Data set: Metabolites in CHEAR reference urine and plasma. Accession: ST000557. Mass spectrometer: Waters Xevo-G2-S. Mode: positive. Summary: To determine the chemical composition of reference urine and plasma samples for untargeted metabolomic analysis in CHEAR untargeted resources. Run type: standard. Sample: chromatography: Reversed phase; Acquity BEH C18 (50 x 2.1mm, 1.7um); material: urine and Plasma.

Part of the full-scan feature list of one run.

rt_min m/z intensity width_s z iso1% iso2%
4.69 210.935 3.3e2 10 - - -
4.69 448.364 3.1e2 22 - - -
4.69 173.071 2.2e2 6 - - -
4.71 130.535 5.8e2 9 - - -
4.71 183.991 4.9e2 9 - - -
4.71 264.843 3.9e2 18 - - -
4.71 280.087 3.9e2 21 - - -
4.71 158.151 3.9e2 14 - - -
4.71 338.325 2.9e2 6 - - -
4.71 429.409 2.9e2 13 - - -
4.71 393.224 2.7e2 9 - - -
4.71 164.125 2.0e2 12 - - -
4.71 433.819 1.7e2 10 - - -
4.73 556.260 3.5e2 9 - - -
4.73 261.908 3.2e2 6 - - -
4.73 145.980 3.2e2 7 - - -
4.73 226.950 3.2e2 12 - - -
4.73 476.314 3.1e2 17 - - -
4.73 132.531 2.9e2 15 - - -
4.73 185.120 2.7e2 12 - - -
4.73 526.737 2.3e2 6 - - -
4.73 301.078 1.8e2 9 - - -
4.73 158.963 1.8e2 6 - - -
4.74 184.109 6.5e2 38 - - -
4.74 537.536 6.2e2 45 - - -
4.74 195.999 6.0e2 9 - - -
4.74 193.924 5.7e2 10 - - -
4.74 178.991 4.5e2 11 - - -
4.74 195.987 3.9e2 10 - - -
4.74 476.297 2.8e2 7 - - -
4.76 140.010 5.1e2 28 - - -
4.76 137.961 4.4e2 8 - - -
4.76 331.210 3.2e2 8 - - -
4.78 122.543 7.1e2 14 - - -
4.78 291.894 6.2e2 14 - - -
4.78 334.882 5.6e2 12 - - -
4.78 102.126 5.5e2 19 - - -
4.78 283.170 3.7e2 11 - - -
4.78 230.151 3.2e2 8 - - -
4.78 437.237 2.8e2 7 - - -
4.78 300.887 2.7e2 6 - - -
4.78 382.838 2.5e2 11 - - -
4.80 334.874 5.9e2 11 - - -
4.80 236.947 5.3e2 5 - - -
4.80 185.004 4.9e2 16 - - -
4.80 224.994 2.9e2 10 - - -
4.80 118.122 2.7e2 14 - - -
4.80 179.012 2.1e2 11 - - -
4.81 183.990 7.6e2 6 - - -
4.81 107.059 4.5e2 11 - - -
4.81 139.963 3.6e2 57 - - -
4.81 334.861 2.7e2 8 - - -
4.81 185.110 2.6e2 8 - - -
4.81 308.911 2.4e2 8 - - -
4.81 387.843 2.1e2 10 - - -
4.83 262.894 6.5e2 10 - - -
4.83 504.764 2.4e2 9 - - -
4.85 167.005 5.9e2 28 - - -
4.85 100.114 5.9e2 8 - - -
4.85 180.989 5.2e2 11 - - -
4.85 102.039 4.0e2 12 - - -
4.85 208.098 4.0e2 8 - - -
4.85 559.517 3.6e2 20 - - -
4.85 349.198 3.1e2 10 - - -
4.85 134.069 2.4e2 23 - - -
4.85 375.872 1.8e2 7 - - -
4.85 173.954 1.7e2 9 - - -
4.86 110.524 7.6e2 12 - - -
4.86 337.102 5.8e2 11 - - -
4.86 172.975 5.1e2 19 - - -
4.86 282.921 4.1e2 17 - - -
4.86 332.335 3.1e2 16 - - -
4.86 112.022 2.9e2 8 - - -
4.86 399.245 2.9e2 5 - - -
4.86 170.101 2.8e2 30 - - -
4.86 284.907 2.3e2 22 - - -
4.86 274.056 2.2e2 7 - - -
4.86 123.083 2.1e2 14 - - -
4.88 141.983 5.9e2 48 - - -
4.88 280.098 5.5e2 20 - - -
4.88 142.951 5.2e2 19 - - -
4.88 344.228 5.2e2 40 - - -
4.88 262.901 5.1e2 16 - - -
4.88 226.954 3.4e2 20 - - -
4.88 118.121 3.0e2 5 - - -
4.88 344.238 2.5e2 10 - - -
4.90 556.276 6.9e2 9 - - -
4.90 122.551 5.0e2 8 - - -
4.90 287.884 3.4e2 7 - - -
4.90 304.893 2.6e2 5 - - -
4.90 386.843 2.1e2 24 - - -
4.91 130.008 4.3e2 41 - - -
4.91 183.960 3.9e2 19 - - -
4.91 145.980 2.9e2 6 - - -
4.91 201.995 2.8e2 8 - - -
4.91 158.156 2.8e2 27 - - -
4.93 183.970 5.7e2 6 - - -
4.93 185.115 4.1e2 7 - - -
4.93 224.991 3.1e2 5 - - -
4.93 130.532 3.0e2 10 - - -
4.93 386.830 2.5e2 9 - - -
4.93 147.985 2.3e2 7 - - -
4.95 362.824 2.8e2 6 - - -
4.95 300.199 2.4e2 8 - - -
4.95 384.788 2.4e2 14 - - -
4.95 138.984 2.3e2 9 - - -
4.95 608.389 2.2e2 12 - - -
4.96 195.991 6.3e2 4 - - -
4.96 432.283 5.4e2 16 - - -
4.96 132.002 5.1e2 9 - - -
4.96 384.799 4.0e2 12 - - -
4.96 208.101 3.9e2 18 - - -
4.96 425.306 3.8e2 20 - - -
4.96 224.114 3.3e2 12 - - -
4.96 108.061 2.9e2 16 - - -
4.96 236.964 2.8e2 10 - - -
4.96 272.912 1.8e2 10 - - -
4.96 74.095 1.6e2 5 - - -
4.99 523.865 6.8e2 6 - - -
4.99 224.001 6.2e2 10 - - -
4.99 157.088 5.4e2 6 - - -
4.99 337.109 5.0e2 6 - - -
4.99 173.078 4.8e2 10 - - -
4.99 241.880 4.1e2 8 - - -
4.99 273.168 3.9e2 18 - - -
4.99 184.982 3.6e2 10 - - -
4.99 610.634 3.5e2 11 - - -
4.99 100.115 3.4e2 7 - - -
4.99 199.176 3.0e2 10 - - -
4.99 300.892 2.7e2 10 - - -
4.99 128.141 2.7e2 21 - - -
4.99 564.361 2.6e2 7 - - -
4.99 230.085 2.1e2 12 - - -
4.99 118.062 1.9e2 8 - - -
5.00 133.060 7.4e2 6 - - -
5.00 214.227 5.5e2 9 - - -
5.00 182.189 3.2e2 9 - - -
5.00 313.894 2.9e2 20 - - -
5.00 135.994 2.9e2 11 - - -
5.00 392.805 2.6e2 6 - - -
5.00 114.018 2.3e2 8 - - -
5.02 118.094 5.7e2 7 - - -
5.02 283.903 2.9e2 16 - - -
5.04 105.949 4.7e2 6 - - -
5.04 241.886 4.4e2 13 - - -
5.04 145.984 4.3e2 35 - - -
5.04 310.849 2.5e2 14 - - -
5.05 89.504 3.4e2 13 - - -
5.05 239.947 3.1e2 9 - - -
5.05 167.022 3.0e2 7 - - -
5.05 284.884 2.9e2 8 - - -
5.05 358.200 2.6e2 7 - - -
5.07 184.988 6.6e2 12 - - -
5.07 337.102 5.4e2 12 - - -
5.07 178.121 4.4e2 50 - - -
5.07 284.874 4.1e2 19 - - -
5.07 476.299 3.9e2 8 - - -
5.07 193.937 3.8e2 8 - - -
5.07 123.052 2.6e2 17 - - -
5.07 130.003 2.1e2 17 - - -
5.09 388.250 7.6e2 23 - - -
5.09 105.959 4.2e2 5 - - -
5.09 524.863 3.7e2 20 - - -
5.09 341.906 2.9e2 17 - - -
5.09 135.990 2.8e2 8 - - -
5.09 399.255 2.7e2 10 - - -
5.09 199.186 2.7e2 15 - - -
5.09 215.120 2.6e2 16 - - -
5.09 313.862 2.3e2 7 - - -
5.09 169.062 2.1e2 10 - - -
5.09 300.208 1.8e2 6 - - -
5.10 131.533 6.7e2 26 - - -
5.10 139.982 6.7e2 11 - - -
5.10 201.990 5.3e2 10 - - -
5.10 406.330 4.1e2 17 - - -
5.10 300.898 3.1e2 10 - - -
5.10 252.083 2.5e2 10 - - -
5.12 133.993 5.4e2 27 - - -
5.12 180.993 4.8e2 11 - - -
5.12 393.218 4.7e2 10 - - -
5.12 142.960 3.7e2 11 - - -
5.12 287.883 3.1e2 5 - - -
5.12 214.231 3.0e2 7 - - -
5.12 218.966 2.5e2 8 - - -
5.12 266.935 2.4e2 12 - - -
5.12 234.918 1.8e2 11 - - -
5.14 173.081 6.0e2 6 - - -
5.14 104.103 4.4e2 7 - - -
5.14 140.013 4.1e2 11 - - -
5.14 382.841 3.4e2 10 - - -
5.14 520.329 3.3e2 24 - - -
5.14 293.856 3.1e2 5 - - -
5.14 130.061 1.7e2 10 - - -
5.16 236.952 6.6e2 12 - - -
5.16 338.342 5.7e2 19 - - -
5.16 172.975 5.5e2 14 - - -
5.16 393.209 5.3e2 29 - - -
5.16 261.910 3.6e2 10 - - -
5.16 437.231 3.5e2 13 - - -
5.16 525.851 2.4e2 10 - - -
5.16 167.994 2.4e2 6 - - -
5.17 305.164 5.9e2 4 - - -
5.17 389.253 5.1e2 12 - - -
5.17 437.238 3.8e2 12 - - -
5.17 185.000 2.6e2 10 - - -
5.17 392.796 1.8e2 8 - - -
5.17 384.342 1.8e2 7 - - -
5.19 136.061 5.7e2 35 - - -
5.19 102.129 5.4e2 25 - - -
5.19 262.900 4.8e2 7 - - -
5.19 344.223 4.6e2 18 - - -
5.19 98.511 3.9e2 24 - - -
5.19 232.953 3.4e2 5 - - -
5.19 74.095 1.9e2 8 - - -
5.21 157.084 6.4e2 10 - - -
5.21 420.331 3.0e2 17 - - -
5.21 203.153 2.6e2 7 - - -
5.21 238.950 2.3e2 14 - - -
5.22 195.996 5.9e2 6 - - -
5.22 476.309 4.0e2 30 - - -
5.22 538.538 2.2e2 14 - - -
5.24 167.006 7.3e2 13 - - -
5.24 425.273 6.2e2 18 - - -
5.24 239.155 4.7e2 11 - - -
5.24 157.078 4.2e2 11 - - -
5.24 432.265 3.8e2 6 - - -
5.24 214.228 3.3e2 7 - - -
5.24 274.051 3.2e2 10 - - -
5.24 221.018 3.2e2 10 - - -
5.24 224.982 3.1e2 9 - - -
5.24 273.164 3.1e2 12 - - -
5.24 287.893 2.9e2 6 - - -
5.24 191.961 1.9e2 10 - - -
5.26 183.985 6.0e2 9 - - -
5.26 236.957 4.6e2 7 - - -
5.26 135.992 4.3e2 11 - - -
5.26 335.852 4.1e2 24 - - -
5.26 130.065 3.9e2 7 - - -
5.26 171.138 3.9e2 7 - - -
5.26 173.030 3.5e2 7 - - -
5.26 582.587 3.5e2 5 - - -
5.26 252.057 3.1e2 6 - - -
5.26 222.123 3.1e2 10 - - -
5.26 218.984 3.0e2 12 - - -
5.26 195.113 2.3e2 8 - - -
5.27 118.122 4.8e2 23 - - -
5.27 335.867 4.7e2 24 - - -
5.27 393.200 3.3e2 10 - - -
5.27 154.985 3.2e2 18 - - -
5.27 448.361 3.0e2 5 - - -
5.27 108.072 2.1e2 7 - - -
5.27 500.847 2.0e2 7 - - -
5.27 145.040 1.9e2 16 - - -
5.30 196.001 4.5e2 8 - - -
5.30 140.990 2.6e2 12 - - -
5.30 313.233 2.0e2 6 - - -
5.31 236.943 6.2e2 10 - - -
5.31 284.868 4.7e2 10 - - -
5.31 261.918 3.8e2 8 - - -
5.31 384.337 3.1e2 10 - - -
5.31 114.018 2.8e2 6 - - -
5.31 427.842 2.2e2 7 - - -
5.31 264.844 2.2e2 10 - - -
5.33 109.019 7.0e2 7 - - -
5.33 140.008 5.6e2 8 - - -
5.33 130.006 4.8e2 8 - - -
5.33 105.958 3.9e2 9 - - -
5.33 108.064 3.8e2 36 - - -
5.33 130.538 3.7e2 8 - - -
5.33 313.907 2.5e2 21 - - -
5.33 173.088 1.9e2 8 - - -
5.35 174.956 6.7e2 6 - - -
5.35 154.989 6.0e2 10 - - -
5.35 164.930 5.6e2 18 - - -
5.35 432.282 5.3e2 21 - - -
5.35 217.094 3.8e2 12 - - -
5.35 334.884 3.3e2 13 - - -
5.35 332.882 2.2e2 7 - - -
5.35 102.124 2.2e2 11 - - -
5.36 183.964 6.3e2 17 - - -
5.36 524.850 4.4e2 24 - - -
5.36 382.851 4.2e2 9 - - -
5.36 524.869 3.1e2 10 - - -
5.36 107.055 2.8e2 7 - - -
5.36 404.822 2.7e2 10 - - -
5.36 130.526 2.4e2 7 - - -
5.36 118.064 2.4e2 11 - - -
5.36 146.174 2.3e2 7 - - -
5.36 335.879 2.0e2 9 - - -
5.36 149.086 1.8e2 9 - - -
5.36 502.839 1.7e2 11 - - -
5.38 133.998 4.3e2 12 - - -
5.38 282.919 3.5e2 8 - - -
5.38 208.100 3.3e2 6 - - -
5.38 300.890 2.9e2 9 - - -
5.38 247.169 2.6e2 20 - - -
5.38 327.200 2.3e2 7 - - -
5.38 481.258 2.0e2 6 - - -
5.40 180.992 6.1e2 5 - - -
5.40 291.908 6.0e2 12 - - -
5.40 300.895 3.2e2 16 - - -
5.40 123.048 2.9e2 13 - - -
5.40 156.075 2.4e2 7 - - -
5.40 141.991 2.0e2 5 - - -
5.41 224.137 7.3e2 6 - - -
5.41 201.992 4.9e2 25 - - -
5.41 131.163 4.5e2 18 - - -
5.41 195.122 4.2e2 11 - - -
5.41 174.097 4.2e2 6 - - -
5.41 239.924 3.8e2 8 - - -
5.41 139.962 3.6e2 19 - - -
5.41 382.832 3.0e2 8 - - -
5.41 284.875 3.0e2 14 - - -
5.43 239.938 7.6e2 6 - - -
5.43 180.986 6.5e2 17 - - -
5.43 352.858 3.3e2 12 - - -
5.43 283.868 3.0e2 9 - - -
5.43 365.859 1.8e2 5 - - -
5.45 108.068 6.6e2 52 - - -
5.45 173.026 3.8e2 24 - - -
5.45 392.814 3.7e2 10 - - -
5.45 182.191 3.0e2 8 - - -
5.45 133.071 3.0e2 7 - - -
5.45 308.922 2.5e2 6 - - -
5.46 230.140 4.7e2 25 - - -
5.46 195.983 4.0e2 11 - - -
5.46 414.789 3.3e2 10 - - -
5.46 349.175 3.3e2 7 - - -
5.48 425.286 7.5e2 16 - - -
5.48 133.991 6.5e2 17 - - -
5.48 112.018 5.3e2 26 - - -
5.48 145.176 3.7e2 7 - - -
5.48 92.037 2.7e2 10 - - -
5.48 384.345 2.7e2 16 - - -
5.48 389.254 2.6e2 11 - - -
5.48 382.856 2.0e2 9 - - -
5.48 158.159 1.9e2 9 - - -
5.50 239.935 7.3e2 12 - - -
5.50 142.943 6.8e2 8 - - -
5.50 239.148 6.4e2 4 - - -
5.50 174.089 6.4e2 7 - - -
5.50 157.086 5.6e2 16 - - -
5.50 107.061 5.2e2 35 - - -
5.50 222.115 4.9e2 8 - - -
5.50 331.208 3.4e2 12 - - -
5.50 386.835 3.2e2 13 - - -
5.50 559.515 2.7e2 12 - - -
5.50 148.090 2.0e2 7 - - -
5.52 338.337 5.8e2 15 - - -
5.52 523.850 5.5e2 16 - - -
5.52 140.012 5.2e2 11 - - -
5.52 388.250 4.3e2 17 - - -
5.52 109.019 4.1e2 10 - - -
5.52 313.863 4.0e2 9 - - -
5.52 196.994 2.4e2 17 - - -
5.52 135.987 2.2e2 9 - - -
5.53 132.005 6.5e2 9 - - -
5.53 158.151 4.8e2 17 - - -
5.53 280.092 3.9e2 16 - - -
5.53 104.009 3.4e2 13 - - -
5.53 272.903 2.8e2 17 - - -
5.53 308.903 2.3e2 10 - - -
5.53 88.076 2.2e2 9 - - -
5.55 178.991 7.6e2 41 - - -
5.55 262.886 7.2e2 18 - - -
5.55 142.935 7.0e2 18 - - -
5.55 313.875 6.6e2 8 - - -
5.55 282.909 6.0e2 28 - - -
5.55 218.984 5.3e2 8 - - -
5.55 184.997 5.0e2 6 - - -
5.55 236.947 4.6e2 6 - - -
5.55 199.180 3.9e2 13 - - -
5.55 235.950 3.7e2 16 - - -
5.55 337.107 3.5e2 33 - - -
5.55 565.575 3.1e2 10 - - -
5.55 520.329 2.7e2 14 - - -
5.55 140.017 2.0e2 9 - - -
5.57 195.989 6.5e2 7 - - -
5.57 195.117 5.5e2 13 - - -
5.57 124.089 5.2e2 11 - - -
5.57 224.991 5.0e2 10 - - -
5.57 382.838 3.9e2 20 - - -
5.57 238.934 3.8e2 6 - - -
5.57 313.895 3.2e2 6 - - -
5.57 416.876 2.9e2 12 - - -
5.57 98.514 2.6e2 10 - - -
5.57 180.968 1.6e2 11 - - -
5.58 131.535 4.9e2 9 - - -
5.58 224.980 4.2e2 8 - - -
5.58 140.007 4.1e2 13 - - -
5.58 138.988 4.0e2 9 - - -
5.58 239.927 3.2e2 6 - - -
5.58 213.163 2.9e2 6 - - -
5.58 344.221 2.8e2 8 - - -
5.58 140.988 2.6e2 6 - - -
5.60 157.080 6.1e2 11 - - -
5.60 130.008 5.3e2 14 - - -
5.60 275.954 4.3e2 10 - - -
5.60 537.545 3.3e2 7 - - -
5.60 437.229 1.8e2 12 - - -
